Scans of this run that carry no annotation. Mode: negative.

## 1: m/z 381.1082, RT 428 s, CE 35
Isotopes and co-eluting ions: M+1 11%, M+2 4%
peak	peak_mz	I
1	124.0055	100

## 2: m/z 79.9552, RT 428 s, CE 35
peak	peak_mz	I
1	79.9355	1
2	79.9557	100

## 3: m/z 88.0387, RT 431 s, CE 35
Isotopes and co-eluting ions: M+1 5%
peak	peak_mz	I
1	88.0146	1
2	88.0387	100
3	88.0606	2

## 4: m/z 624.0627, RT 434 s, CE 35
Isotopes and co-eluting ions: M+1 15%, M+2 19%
peak	peak_mz	I
1	124.0055	100
2	249.0206	10

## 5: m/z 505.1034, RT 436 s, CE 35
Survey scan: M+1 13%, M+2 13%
peak	peak_mz	I
1	124.0055	100

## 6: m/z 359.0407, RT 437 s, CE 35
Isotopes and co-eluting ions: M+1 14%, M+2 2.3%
peak	peak_mz	I
1	83.0121	14
2	85.0278	5
3	95.0121	20
4	111.0071	7
5	113.0227	6
6	115.0019	7
7	139.0019	23
8	139.0182	5
9	157.0125	6
10	175.0231	16
11	201.0195	100
12	219.0305	4
13	359.0416	4

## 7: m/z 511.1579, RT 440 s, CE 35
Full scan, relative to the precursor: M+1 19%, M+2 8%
peak	peak_mz	I
1	124.0056	100

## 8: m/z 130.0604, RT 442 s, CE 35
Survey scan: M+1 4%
peak	peak_mz	I
1	88.0387	100

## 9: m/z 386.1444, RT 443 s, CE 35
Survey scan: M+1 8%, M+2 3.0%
peak	peak_mz	I
1	124.0056	100

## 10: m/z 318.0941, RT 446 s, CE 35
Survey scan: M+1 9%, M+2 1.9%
peak	peak_mz	I
1	60.9915	24
2	78.9573	48
3	96.9679	9
4	122.9833	4
5	124.9991	34
6	126.0014	6
7	152.9940	27
8	171.0045	100
9	181.0252	7
10	182.0571	12
11	197.0203	27
12	226.0471	10

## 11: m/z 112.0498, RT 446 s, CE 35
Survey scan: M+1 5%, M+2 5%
peak	peak_mz	I
1	68.9941	2
2	69.0076	1
3	72.9914	2
4	79.9555	1
5	85.0277	2
6	96.0186	4
7	97.0264	4
8	112.0499	100

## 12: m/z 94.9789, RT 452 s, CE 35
peak	peak_mz	I
1	76.9683	100
2	94.9788	83

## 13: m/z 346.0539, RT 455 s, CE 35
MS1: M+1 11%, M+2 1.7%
peak	peak_mz	I
1	78.9574	100
2	96.9679	36
3	134.0454	14
4	150.9785	5
5	346.0540	4

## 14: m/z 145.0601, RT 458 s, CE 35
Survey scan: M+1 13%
peak	peak_mz	I
1	58.0282	4
2	71.0121	4
3	72.0074	6
4	74.0229	8
5	82.0281	7
6	84.0438	23
7	98.0228	4
8	101.0702	20
9	102.0543	88
10	107.0232	6
11	109.0391	22
12	125.0337	17
13	127.0495	90
14	128.0335	92
15	145.0601	100

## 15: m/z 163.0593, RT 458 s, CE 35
peak	peak_mz	I
1	57.0331	25
2	58.0364	29
3	59.0123	21
4	59.0397	32
5	61.0189	7
6	71.0121	8
7	79.9557	4
8	85.0277	8
9	96.9644	8
10	100.0467	54
11	101.0227	17
12	101.0501	100
13	102.0536	5
14	103.0018	8
15	103.0293	31
16	124.0056	56
17	145.0488	8

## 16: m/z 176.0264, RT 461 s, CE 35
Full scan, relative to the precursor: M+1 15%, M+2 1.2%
peak	peak_mz	I
1	59.0123	14
2	60.0156	7
3	71.0122	32
4	72.0156	25
5	72.9913	5
6	87.0071	44
7	88.0105	37
8	89.0112	4
9	115.0019	52
10	116.0053	100
11	117.0063	12
12	176.0264	34

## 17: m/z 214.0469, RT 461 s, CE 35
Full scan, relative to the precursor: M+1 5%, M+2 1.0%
peak	peak_mz	I
1	78.9574	63
2	140.0100	100
3	152.9941	24
4	214.0471	37

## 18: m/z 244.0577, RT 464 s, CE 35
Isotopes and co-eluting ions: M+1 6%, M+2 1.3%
peak	peak_mz	I
1	60.9915	61
2	78.9574	100
3	95.9601	30
4	96.9679	70
5	122.9835	25
6	152.0101	20

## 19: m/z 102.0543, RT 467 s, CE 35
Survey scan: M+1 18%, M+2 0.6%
peak	peak_mz	I
1	59.0123	1
2	73.0279	1
3	83.9529	1
4	84.0438	11
5	85.0473	1
6	102.0543	100

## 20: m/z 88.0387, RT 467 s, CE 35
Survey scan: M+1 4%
peak	peak_mz	I
1	88.0113	1
2	88.0177	3
3	88.0387	100
4	88.0624	2

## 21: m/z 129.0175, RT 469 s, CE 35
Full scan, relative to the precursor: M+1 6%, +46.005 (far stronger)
peak	peak_mz	I
1	57.0330	11
2	58.9923	14
3	67.0173	32
4	68.9941	10
5	83.0122	5
6	85.0279	8
7	88.0387	100
8	111.0070	5

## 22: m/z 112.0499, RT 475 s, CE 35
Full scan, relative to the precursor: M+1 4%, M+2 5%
peak	peak_mz	I
1	68.0125	1
2	68.9940	4
3	70.0282	3
4	78.9574	2
5	110.0343	1
6	112.0499	100

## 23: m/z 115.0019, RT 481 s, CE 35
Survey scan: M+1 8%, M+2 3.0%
peak	peak_mz	I
1	59.0122	20
2	60.9915	40
3	71.0122	16
4	72.0075	32
5	72.9682	12
6	73.0278	100
7	74.0231	33
8	99.0069	8

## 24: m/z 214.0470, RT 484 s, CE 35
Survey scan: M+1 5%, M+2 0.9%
peak	peak_mz	I
1	78.9573	59
2	140.0100	100
3	152.9942	24
4	214.0471	40

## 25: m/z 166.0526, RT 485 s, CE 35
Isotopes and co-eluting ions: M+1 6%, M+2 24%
peak	peak_mz	I
1	68.9941	14
2	78.9573	2
3	79.9557	38
4	80.9635	4
5	124.0056	20
6	166.0526	100

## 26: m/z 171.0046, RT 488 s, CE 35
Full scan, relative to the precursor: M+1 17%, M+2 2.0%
peak	peak_mz	I
1	78.9573	100
2	96.9678	7
3	171.0049	13

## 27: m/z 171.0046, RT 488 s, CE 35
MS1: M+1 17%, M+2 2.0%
peak	peak_mz	I
1	58.0283	16
2	59.0123	12
3	71.0122	7
4	88.0386	100
5	96.9913	4
6	112.0386	7
7	114.0179	16
8	115.0019	15
9	130.0491	25
10	156.0284	5

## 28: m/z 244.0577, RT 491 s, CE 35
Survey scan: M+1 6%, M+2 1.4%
peak	peak_mz	I
1	60.9915	63
2	78.9574	100
3	95.9601	29
4	96.9679	74
5	122.9835	25
6	152.0102	21

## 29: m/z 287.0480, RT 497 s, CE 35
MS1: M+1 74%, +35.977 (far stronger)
peak	peak_mz	I
1	78.9544	10
2	88.0387	18
3	132.0284	100
4	166.0161	26

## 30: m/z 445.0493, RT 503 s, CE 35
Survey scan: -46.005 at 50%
peak	peak_mz	I
1	78.9575	20
2	96.9669	10
3	148.0551	13
4	223.9249	11
5	241.0108	13
6	273.0363	100
7	301.8872	11

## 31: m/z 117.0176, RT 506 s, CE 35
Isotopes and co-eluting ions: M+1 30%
peak	peak_mz	I
1	73.0278	100
2	74.0312	14
3	99.0070	9
4	117.0176	23

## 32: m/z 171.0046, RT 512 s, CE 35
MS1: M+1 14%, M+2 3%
peak	peak_mz	I
1	78.9574	100
2	96.9679	12
3	171.0062	12

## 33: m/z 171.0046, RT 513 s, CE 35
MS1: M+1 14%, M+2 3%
peak	peak_mz	I
1	58.0283	19
2	59.0123	15
3	71.0121	7
4	78.9574	100
5	80.9616	4
6	88.0387	93
7	96.9679	8
8	96.9915	4
9	111.0070	4
10	112.0386	7
11	114.0180	15
12	115.0019	15
13	130.0491	23
14	156.0284	6

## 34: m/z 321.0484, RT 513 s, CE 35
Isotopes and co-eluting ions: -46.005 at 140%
peak	peak_mz	I
1	78.9575	100
2	126.8913	33
3	171.0056	87
4	173.0115	67
5	195.1331	29
6	205.0109	29
7	291.7784	29

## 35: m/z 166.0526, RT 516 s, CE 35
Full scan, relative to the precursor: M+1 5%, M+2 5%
peak	peak_mz	I
1	68.9941	14
2	79.9557	36
3	80.9634	3
4	122.0229	2
5	166.0526	100

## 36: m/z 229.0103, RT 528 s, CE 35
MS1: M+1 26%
peak	peak_mz	I
1	78.9573	52
2	96.9679	100
3	138.9781	18
4	171.0054	5

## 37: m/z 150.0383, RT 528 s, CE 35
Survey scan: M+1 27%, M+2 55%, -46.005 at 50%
peak	peak_mz	I
1	74.0230	87
2	78.0977	20
3	78.9573	100
4	80.9636	44
5	96.9676	28
6	109.0743	28
7	122.0356	47
8	125.0814	24
9	126.0546	24
10	134.0340	30
11	145.0992	31

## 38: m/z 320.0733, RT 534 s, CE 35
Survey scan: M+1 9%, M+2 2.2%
peak	peak_mz	I
1	78.9574	100
2	96.9679	50
3	138.9782	7
4	140.0104	5
5	205.0509	9

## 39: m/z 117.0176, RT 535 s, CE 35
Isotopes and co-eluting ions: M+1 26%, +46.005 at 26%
peak	peak_mz	I
1	60.9915	9
2	73.0279	100
3	74.0312	11
4	99.0071	7
5	117.0176	26

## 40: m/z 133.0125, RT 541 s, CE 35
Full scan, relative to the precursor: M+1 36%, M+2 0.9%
peak	peak_mz	I
1	71.0122	47
2	72.0156	7
3	72.9915	10
4	89.0227	8
5	115.0020	100
6	116.0053	23
7	133.0124	37

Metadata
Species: Mus musculus
Mass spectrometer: Thermo Q Exactive Orbitrap
Study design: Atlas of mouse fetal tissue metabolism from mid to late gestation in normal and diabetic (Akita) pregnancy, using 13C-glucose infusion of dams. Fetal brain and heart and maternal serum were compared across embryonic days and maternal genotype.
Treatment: 13C-glucose infusion of dam for 3 hours
Health: normal pregnancy (euglycemic)
Time: embryonic day 18
Material: fetal brain
Genotype: wild type dam
Study: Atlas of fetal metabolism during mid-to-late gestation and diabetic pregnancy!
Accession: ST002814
